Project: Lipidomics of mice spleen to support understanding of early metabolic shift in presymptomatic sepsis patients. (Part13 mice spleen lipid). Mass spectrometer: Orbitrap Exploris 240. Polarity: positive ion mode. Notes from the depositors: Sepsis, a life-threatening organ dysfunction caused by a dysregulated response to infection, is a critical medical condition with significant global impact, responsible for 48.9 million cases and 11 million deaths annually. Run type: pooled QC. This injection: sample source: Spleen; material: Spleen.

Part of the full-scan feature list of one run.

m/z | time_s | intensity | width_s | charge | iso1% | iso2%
1218.830 | 441 | 6.8e5 | 4 | 1 | 78 | -
1192.827 | 441 | 5.8e5 | 7 | - | - | -
938.534 | 441 | 5.7e5 | 9 | - | - | -
770.512 | 442 | 6.0e5 | 11 | - | - | -
841.624 | 442 | 5.6e5 | 9 | - | - | -
889.526 | 442 | 4.9e5 | 8 | - | - | -
768.591 | 443 | 1.9e6 | 9 | 1 | 51 | -
748.527 | 444 | 3.6e6 | 9 | 1 | 48 | 15
989.219 | 444 | 6.3e5 | 8 | 1 | 48 | -
722.513 | 445 | 1.0e6 | 8 | 1 | 33 | -
836.608 | 446 | 7.9e5 | 18 | - | - | -
984.237 | 446 | 5.7e5 | 8 | 1 | 95 | -
659.527 | 448 | 6.4e5 | 7 | 1 | 47 | -
680.481 | 448 | 5.1e5 | 6 | 1 | 52 | -
788.233 | 449 | 3.6e6 | 7 | 1 | 64 | 55
885.258 | 449 | 2.5e6 | 9 | 1 | 45 | -
815.212 | 449 | 7.9e5 | 8 | - | - | -
761.129 | 450 | 9.1e5 | 3 | - | - | -
268.978 | 450 | 4.7e5 | 6 | - | - | -
893.256 | 450 | 1.2e6 | 10 | - | - | -
754.575 | 450 | 6.6e5 | 7 | 1 | 64 | -
819.265 | 451 | 4.9e6 | 7 | 1 | 49 | 24
867.241 | 451 | 1.5e6 | 6 | 1 | 71 | 34
766.561 | 451 | 1.3e6 | 8 | 1 | 55 | -
705.591 | 452 | 7.0e6 | 8 | 1 | 46 | 11
803.162 | 452 | 8.5e5 | 8 | 1 | 75 | -
972.166 | 452 | 8.3e5 | 6 | - | - | -
841.153 | 452 | 7.4e5 | 8 | 1 | 81 | 49
727.143 | 452 | 5.6e5 | 11 | 1 | 74 | -
730.125 | 452 | 5.6e5 | 5 | - | - | -
788.544 | 452 | 4.8e5 | 7 | - | - | -
811.595 | 452 | 3.7e6 | 10 | 1 | 19 | -
792.544 | 452 | 2.0e6 | 8 | 1 | 24 | -
835.219 | 452 | 1.5e6 | 6 | - | - | -
536.504 | 452 | 1.4e6 | 7 | 1 | 40 | -
880.590 | 452 | 8.8e5 | 9 | 1 | 55 | -
808.684 | 452 | 8.4e5 | 9 | - | - | -
577.519 | 452 | 6.0e5 | 8 | - | - | -
924.270 | 452 | 5.3e5 | 14 | - | - | -
878.242 | 453 | 3.8e6 | 8 | 1 | 82 | -
203.086 | 453 | 1.8e6 | 12 | - | - | -
913.290 | 453 | 1.7e6 | 8 | 1 | 43 | -
801.159 | 453 | 1.6e6 | 14 | - | - | -
892.257 | 453 | 1.2e6 | 6 | - | - | -
518.493 | 453 | 9.6e5 | 5 | - | - | -
834.525 | 453 | 8.8e5 | 10 | 1 | 61 | -
861.236 | 453 | 6.7e5 | 5 | - | - | -
857.128 | 453 | 6.5e5 | 8 | 1 | 77 | 86
854.122 | 453 | 6.0e5 | 6 | - | - | -
850.493 | 453 | 5.8e5 | 12 | - | - | -
974.164 | 453 | 5.5e5 | 10 | - | - | -
745.153 | 453 | 4.7e5 | 8 | - | - | -
864.230 | 453 | 3.2e6 | 8 | 1 | 72 | 81
689.217 | 453 | 2.1e6 | 9 | 1 | 45 | -
913.198 | 453 | 1.6e6 | 10 | 1 | 85 | 47
834.219 | 453 | 1.6e6 | 8 | - | - | -
802.162 | 453 | 1.3e6 | 8 | - | - | -
973.166 | 453 | 5.4e5 | 7 | - | - | -
774.544 | 453 | 5.3e5 | 8 | - | - | -
900.274 | 453 | 5.3e5 | 7 | - | - | -
791.541 | 454 | 5.8e6 | 10 | - | - | -
830.567 | 454 | 2.2e6 | 14 | 1 | 49 | -
818.606 | 454 | 1.0e6 | 7 | 1 | 45 | -
729.123 | 454 | 6.9e5 | 5 | - | - | -
832.661 | 454 | 5.6e5 | 12 | - | - | -
823.178 | 454 | 5.4e5 | 6 | - | - | -
860.234 | 454 | 5.2e5 | 7 | - | - | -
700.573 | 455 | 3.3e6 | 7 | 1 | 55 | 12
722.553 | 455 | 2.1e6 | 5 | 1 | 41 | -
910.218 | 455 | 1.1e6 | 18 | - | - | -
714.249 | 455 | 7.1e5 | 9 | - | - | -
682.563 | 455 | 6.2e5 | 8 | - | - | -
846.540 | 455 | 8.9e5 | 7 | - | - | -
759.500 | 456 | 1.6e6 | 8 | - | - | -
831.658 | 456 | 1.1e6 | 10 | - | - | -
1060.237 | 456 | 1.0e6 | 10 | - | - | -
848.542 | 456 | 5.2e5 | 8 | 1 | 70 | -
796.525 | 457 | 3.5e6 | 7 | 1 | 41 | 22
986.219 | 457 | 1.4e6 | 14 | - | - | -
1061.237 | 457 | 1.2e6 | 7 | 1 | 98 | -
988.216 | 457 | 1.2e6 | 10 | 1 | 71 | 43
398.762 | 457 | 1.1e6 | 7 | 2 | 34 | -
817.624 | 457 | 5.9e5 | 8 | - | - | -
790.576 | 457 | 5.4e6 | 7 | 1 | 49 | -
720.553 | 457 | 1.5e6 | 9 | 1 | 29 | -
203.081 | 457 | 9.5e5 | 12 | - | - | -
556.175 | 457 | 5.7e5 | 7 | - | - | -
861.492 | 457 | 5.0e5 | 8 | - | - | -
838.560 | 458 | 4.1e6 | 8 | 1 | 55 | 17
579.105 | 458 | 9.3e5 | 7 | - | - | -
781.055 | 458 | 6.5e5 | 5 | - | - | -
816.622 | 458 | 6.2e5 | 9 | - | - | -
651.146 | 458 | 5.9e5 | 8 | - | - | -
910.511 | 458 | 5.5e5 | 9 | - | - | -
802.247 | 459 | 2.6e6 | 9 | 1 | 82 | -
862.287 | 459 | 2.0e6 | 9 | - | - | -
758.223 | 459 | 1.9e6 | 8 | 1 | 76 | -
987.219 | 459 | 1.5e6 | 8 | - | - | -
865.287 | 459 | 9.5e5 | 8 | 1 | 39 | -
777.541 | 459 | 8.1e5 | 6 | 2 | 91 | -
